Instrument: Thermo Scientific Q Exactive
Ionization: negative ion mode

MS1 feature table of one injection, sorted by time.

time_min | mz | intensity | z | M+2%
9.67 | 267.090 | 7.5e4 | - | -
9.67 | 254.036 | 6.0e4 | - | -
9.67 | 399.142 | 6.0e4 | - | -
9.67 | 110.025 | 5.5e4 | - | -
9.70 | 221.093 | 3.1e5 | - | -
9.70 | 156.965 | 5.6e4 | - | -
9.70 | 172.098 | 4.3e4 | - | -
9.70 | 425.175 | 4.1e4 | - | -
9.72 | 157.087 | 1.2e5 | - | -
9.72 | 145.050 | 7.2e4 | - | -
9.72 | 124.984 | 6.9e4 | - | -
9.72 | 183.069 | 4.8e4 | - | -
9.72 | 168.041 | 4.1e4 | - | -
9.74 | 441.153 | 4.2e4 | - | -
9.74 | 168.914 | 4.1e4 | - | -
9.77 | 122.025 | 6.9e4 | - | -
9.77 | 153.922 | 4.9e4 | - | -
9.79 | 139.015 | 1.1e5 | - | -
9.79 | 141.070 | 8.8e4 | - | -
9.79 | 248.973 | 6.3e4 | - | -
9.79 | 190.120 | 5.2e4 | - | -
9.81 | 158.939 | 9.0e4 | - | -
9.84 | 96.977 | 6.6e4 | - | -
9.86 | 134.047 | 2.8e5 | - | -
9.86 | 145.050 | 6.1e4 | - | -
9.86 | 173.957 | 5.4e4 | - | -
9.89 | 135.971 | 2.8e5 | - | -
9.89 | 114.020 | 1.0e5 | - | -
9.89 | 139.087 | 5.9e4 | - | -
9.89 | 105.979 | 5.8e4 | - | -
9.89 | 152.996 | 5.8e4 | - | -
9.89 | 194.955 | 4.4e4 | - | -
9.89 | 196.073 | 4.1e4 | - | -
9.91 | 138.019 | 3.7e5 | - | -
9.91 | 122.033 | 2.4e5 | - | -
9.91 | 299.006 | 1.1e5 | - | -
9.91 | 256.995 | 9.4e4 | - | -
9.91 | 223.020 | 8.3e4 | - | -
9.91 | 137.024 | 8.1e4 | - | -
9.91 | 176.981 | 7.6e4 | - | -
9.91 | 141.071 | 7.5e4 | - | -
9.91 | 240.964 | 4.1e4 | - | -
9.91 | 125.097 | 4.0e4 | - | -
9.93 | 95.025 | 2.6e5 | - | -
9.93 | 116.972 | 2.5e5 | - | -
9.93 | 192.958 | 1.4e5 | - | -
9.93 | 219.077 | 1.2e5 | - | -
9.93 | 130.051 | 1.0e5 | - | -
9.93 | 141.070 | 1.0e5 | - | -
9.93 | 232.979 | 9.6e4 | - | -
9.93 | 150.948 | 8.1e4 | - | -
9.93 | 165.022 | 8.0e4 | - | -
9.93 | 127.001 | 7.6e4 | - | -
9.93 | 283.028 | 6.3e4 | - | -
9.93 | 217.104 | 5.9e4 | - | -
9.93 | 236.992 | 5.1e4 | - | -
9.93 | 202.987 | 4.3e4 | - | -
9.96 | 109.041 | 3.1e5 | - | -
9.96 | 154.947 | 2.7e5 | - | -
9.96 | 196.994 | 2.2e5 | - | -
9.96 | 112.986 | 1.6e5 | - | -
9.96 | 124.984 | 1.2e5 | - | -
9.96 | 189.042 | 7.8e4 | - | -
9.96 | 122.025 | 6.7e4 | - | -
9.96 | 221.030 | 6.3e4 | - | -
9.96 | 213.015 | 5.6e4 | - | -
9.96 | 167.071 | 5.2e4 | - | -
9.96 | 168.030 | 4.6e4 | - | -
9.96 | 181.035 | 4.3e4 | - | -
9.96 | 250.981 | 4.2e4 | - | -
9.96 | 374.992 | 4.1e4 | - | -
9.96 | 192.030 | 3.9e4 | - | -
9.96 | 174.955 | 3.9e4 | - | -
9.98 | 105.989 | 4.4e5 | - | -
9.98 | 123.048 | 1.7e5 | - | -
9.98 | 235.072 | 1.5e5 | - | -
9.98 | 196.025 | 1.5e5 | - | -
9.98 | 200.023 | 1.0e5 | - | -
9.98 | 190.026 | 8.4e4 | - | -
9.98 | 161.035 | 7.6e4 | - | -
9.98 | 190.051 | 7.3e4 | - | -
9.98 | 215.015 | 6.9e4 | - | -
9.98 | 99.009 | 6.7e4 | - | -
9.98 | 124.052 | 6.1e4 | - | -
9.98 | 180.037 | 5.3e4 | - | -
9.98 | 176.983 | 4.4e4 | - | -
9.98 | 203.029 | 4.3e4 | - | -
9.98 | 164.035 | 4.3e4 | - | -
10.00 | 221.104 | 7.5e4 | - | -
10.00 | 174.056 | 7.3e4 | - | -
10.00 | 166.051 | 7.0e4 | - | -
10.00 | 214.083 | 5.3e4 | - | -
10.00 | 145.040 | 5.2e4 | - | -
10.00 | 131.994 | 4.5e4 | - | -
10.03 | 120.020 | 9.5e4 | - | -
10.03 | 71.013 | 7.4e4 | - | -
10.03 | 216.901 | 6.1e4 | - | -
10.03 | 278.000 | 5.6e4 | - | -
10.03 | 120.987 | 4.2e4 | - | -
10.05 | 265.075 | 1.0e5 | - | -
10.05 | 328.069 | 1.0e5 | - | -
10.05 | 314.155 | 9.2e4 | - | -
10.05 | 131.071 | 6.9e4 | - | -
10.05 | 254.143 | 6.6e4 | - | -
10.05 | 240.996 | 6.5e4 | - | -
10.05 | 254.076 | 4.3e4 | - | -
10.05 | 327.181 | 4.0e4 | - | -
10.05 | 218.046 | 3.9e4 | - | -
10.07 | 272.099 | 4.3e5 | 1 | -
10.07 | 168.066 | 3.7e5 | - | -
10.07 | 117.019 | 3.5e5 | - | -
10.07 | 170.080 | 2.7e5 | - | -
10.07 | 286.088 | 2.7e5 | - | -
10.07 | 269.122 | 1.9e5 | 1 | -
10.07 | 215.065 | 1.5e5 | - | -
10.07 | 87.020 | 1.2e5 | - | -
10.07 | 441.153 | 1.0e5 | - | -
10.07 | 122.025 | 8.0e4 | - | -
10.07 | 425.175 | 5.3e4 | - | -
10.07 | 138.987 | 5.1e4 | - | -
10.07 | 84.009 | 4.9e4 | - | -
10.07 | 312.038 | 4.8e4 | - | -
10.07 | 149.969 | 3.9e4 | - | -
10.10 | 188.046 | 3.2e5 | - | -
10.10 | 430.223 | 2.7e5 | 1 | -
10.10 | 233.057 | 2.3e5 | - | -
10.10 | 224.803 | 1.9e5 | - | -
10.10 | 414.246 | 1.7e5 | - | -
10.10 | 221.018 | 1.4e5 | - | -
10.10 | 222.021 | 1.2e5 | - | -
10.10 | 226.801 | 1.2e5 | - | -
10.10 | 294.093 | 1.0e5 | - | -
10.10 | 365.167 | 9.7e4 | - | -
10.10 | 171.832 | 8.9e4 | - | -
10.10 | 377.123 | 8.7e4 | - | -
10.10 | 355.093 | 8.6e4 | - | -
10.10 | 318.143 | 7.2e4 | - | -
10.10 | 470.215 | 6.7e4 | - | -
10.10 | 423.286 | 6.4e4 | - | -
10.10 | 382.117 | 6.3e4 | - | -
10.10 | 335.106 | 6.3e4 | - | -
10.10 | 192.105 | 6.2e4 | - | -
10.12 | 285.157 | 3.2e5 | - | -
10.12 | 343.172 | 3.0e5 | - | -
10.12 | 219.020 | 2.7e5 | - | -
10.12 | 167.836 | 2.5e5 | - | -
10.12 | 87.009 | 2.1e5 | - | -
10.12 | 204.055 | 2.1e5 | - | -
10.12 | 306.049 | 1.5e5 | - | -
10.12 | 136.862 | 1.5e5 | - | -
10.12 | 236.105 | 1.5e5 | - | -
10.12 | 150.056 | 1.3e5 | - | -
10.12 | 137.035 | 1.2e5 | - | -
10.12 | 121.014 | 1.0e5 | - | -
10.12 | 151.040 | 1.0e5 | - | -
10.12 | 227.986 | 9.6e4 | - | -
10.12 | 180.041 | 8.0e4 | - | -
10.12 | 251.111 | 7.7e4 | - | -
10.12 | 304.052 | 7.0e4 | - | -
10.12 | 436.240 | 6.4e4 | - | -
10.12 | 213.186 | 6.1e4 | - | -
10.12 | 366.159 | 6.0e4 | - | -
10.12 | 251.161 | 5.5e4 | - | -
10.12 | 186.077 | 5.0e4 | - | -
10.12 | 448.196 | 5.0e4 | - | -
10.12 | 128.036 | 4.6e4 | - | -
10.12 | 345.170 | 4.4e4 | - | -
10.14 | 336.148 | 2.6e5 | - | -
10.14 | 146.046 | 2.6e5 | - | -
10.14 | 155.874 | 2.3e5 | - | -
10.14 | 227.075 | 2.1e5 | - | -
10.14 | 169.833 | 1.8e5 | - | -
10.14 | 338.164 | 1.4e5 | - | -
10.14 | 399.142 | 1.2e5 | - | -
10.14 | 190.043 | 1.1e5 | - | -
10.14 | 299.138 | 1.1e5 | - | -
10.14 | 117.056 | 9.5e4 | - | -
10.14 | 370.080 | 9.3e4 | - | -
10.14 | 252.083 | 8.8e4 | - | -
10.14 | 264.032 | 8.8e4 | - | -
10.14 | 512.226 | 8.3e4 | - | -
10.14 | 274.096 | 8.0e4 | - | -
10.14 | 157.872 | 8.0e4 | - | -
10.14 | 273.102 | 7.4e4 | - | -
10.14 | 138.860 | 6.8e4 | - | -
10.14 | 159.066 | 6.3e4 | - | -
10.14 | 308.045 | 5.8e4 | - | -
10.14 | 227.057 | 5.7e4 | - | -
10.14 | 127.077 | 4.5e4 | - | -
10.17 | 246.066 | 3.3e5 | - | -
10.17 | 317.139 | 2.5e5 | - | -
10.17 | 214.070 | 1.2e5 | - | -
10.17 | 214.833 | 1.2e5 | - | -
10.17 | 323.156 | 9.4e4 | - | -
10.17 | 223.798 | 8.7e4 | - | -
10.17 | 221.800 | 8.0e4 | - | -
10.17 | 102.019 | 7.5e4 | - | -
10.17 | 157.871 | 6.4e4 | - | -
10.17 | 76.012 | 6.0e4 | - | -
10.17 | 225.796 | 5.4e4 | - | -
